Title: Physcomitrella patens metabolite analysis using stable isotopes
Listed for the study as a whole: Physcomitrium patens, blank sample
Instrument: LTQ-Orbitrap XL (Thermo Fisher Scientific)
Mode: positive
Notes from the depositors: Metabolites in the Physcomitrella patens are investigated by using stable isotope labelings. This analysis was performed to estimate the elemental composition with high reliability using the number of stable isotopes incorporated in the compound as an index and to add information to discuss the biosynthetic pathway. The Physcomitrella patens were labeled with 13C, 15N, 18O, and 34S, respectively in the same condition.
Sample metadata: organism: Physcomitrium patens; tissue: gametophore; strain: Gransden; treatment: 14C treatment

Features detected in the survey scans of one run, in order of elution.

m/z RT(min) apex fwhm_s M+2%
271.242 30.04 7.9e5 11 -
274.252 30.04 7.8e5 11 -
275.255 30.04 4.2e5 11 -
200.165 30.04 2.6e5 20 -
276.259 30.04 2.1e5 9 -
396.223 30.04 1.9e5 13 -
574.350 30.04 1.8e5 11 -
397.226 30.04 1.7e5 9 10
575.353 30.04 1.6e5 11 -
249.061 30.04 1.5e5 11 -
575.101 30.10 2.1e5 11 -
1141.168 30.10 1.6e5 11 59
541.256 30.13 1.5e5 9 -
216.196 30.16 2.1e5 11 -
456.244 30.16 1.5e5 11 -
457.248 30.16 1.5e5 11 26
190.094 30.22 4.3e5 7 -
621.283 30.25 6.4e5 19 -
622.287 30.25 5.0e5 19 -
208.105 30.25 5.0e5 11 -
207.102 30.25 4.5e5 11 -
623.290 30.25 4.3e5 19 -
189.091 30.25 4.1e5 11 -
226.115 30.25 3.3e5 9 -
209.108 30.25 3.3e5 11 -
191.098 30.25 3.1e5 7 -
225.112 30.25 2.9e5 9 -
161.096 30.25 2.3e5 9 -
162.099 30.25 2.2e5 11 -
227.119 30.25 2.2e5 11 -
210.112 30.25 1.7e5 11 -
192.101 30.25 1.5e5 11 -
163.103 30.25 1.4e5 9 -
541.256 30.48 1.8e5 9 -
523.245 30.48 1.7e5 9 -
524.248 30.48 1.6e5 11 -
542.259 30.48 1.6e5 9 -
574.097 30.59 2.6e5 10 -
575.101 30.59 1.7e5 10 -
1141.168 30.59 1.7e5 12 68
573.102 30.75 8.2e5 20 -
576.113 30.75 2.1e5 17 -
200.237 30.81 3.7e5 9 -
603.245 30.85 1.6e5 12 26
178.099 30.98 1.6e5 11 34
574.350 31.06 1.4e5 11 -
209.154 31.09 4.8e5 13 -
210.157 31.09 4.1e5 13 -
211.160 31.09 2.5e5 13 -
272.245 31.09 1.7e5 11 -
273.249 31.09 1.6e5 11 -
191.143 31.13 3.2e5 14 -
192.146 31.13 2.6e5 14 -
193.150 31.13 1.6e5 14 -
167.107 31.13 1.5e5 11 -
649.287 31.24 1.8e5 12 -
348.202 31.44 3.4e5 9 -
349.205 31.44 2.1e5 9 8
226.180 31.59 2.9e5 11 -
617.260 31.66 1.7e5 62 -
329.280 31.86 1.4e5 10 -
555.092 31.90 2.8e5 12 17
288.240 31.98 5.1e5 14 -
289.244 31.98 4.9e5 14 -
287.237 31.98 3.3e5 14 -
290.247 31.98 3.1e5 14 -
291.250 31.98 1.6e5 14 -
324.261 31.98 1.5e5 11 -
484.275 32.29 2.9e5 12 -
485.279 32.29 2.7e5 12 18
555.092 32.41 2.4e5 14 17
299.269 32.65 3.9e5 10 -
214.180 32.89 2.9e5 19 -
362.217 32.93 3.5e5 12 -
363.221 32.93 2.1e5 12 10
233.111 33.49 1.6e5 12 -
703.344 33.90 1.8e5 10 -
704.348 33.90 1.6e5 10 -
702.341 33.90 1.6e5 10 -
214.253 34.04 7.1e5 9 -
619.418 34.12 1.4e5 10 -
285.236 34.48 1.6e5 12 -
186.091 34.95 3.7e5 13 -
318.300 34.98 9.2e5 11 -
320.307 34.98 8.2e5 11 -
321.310 34.98 5.4e5 11 -
322.314 34.98 2.9e5 11 -
235.169 35.50 1.5e5 17 -
273.254 35.53 1.8e5 21 -
397.354 35.69 7.5e5 12 2
292.199 35.72 2.6e5 14 -
293.202 35.72 2.0e5 12 -
291.195 35.72 2.0e5 14 -
199.133 35.92 8.6e5 12 -
200.136 35.92 7.0e5 14 -
201.140 35.92 4.3e5 14 -
181.122 35.92 2.3e5 14 -
202.143 35.92 2.0e5 12 -
182.126 35.92 1.7e5 14 -
810.492 36.12 1.6e5 190 -
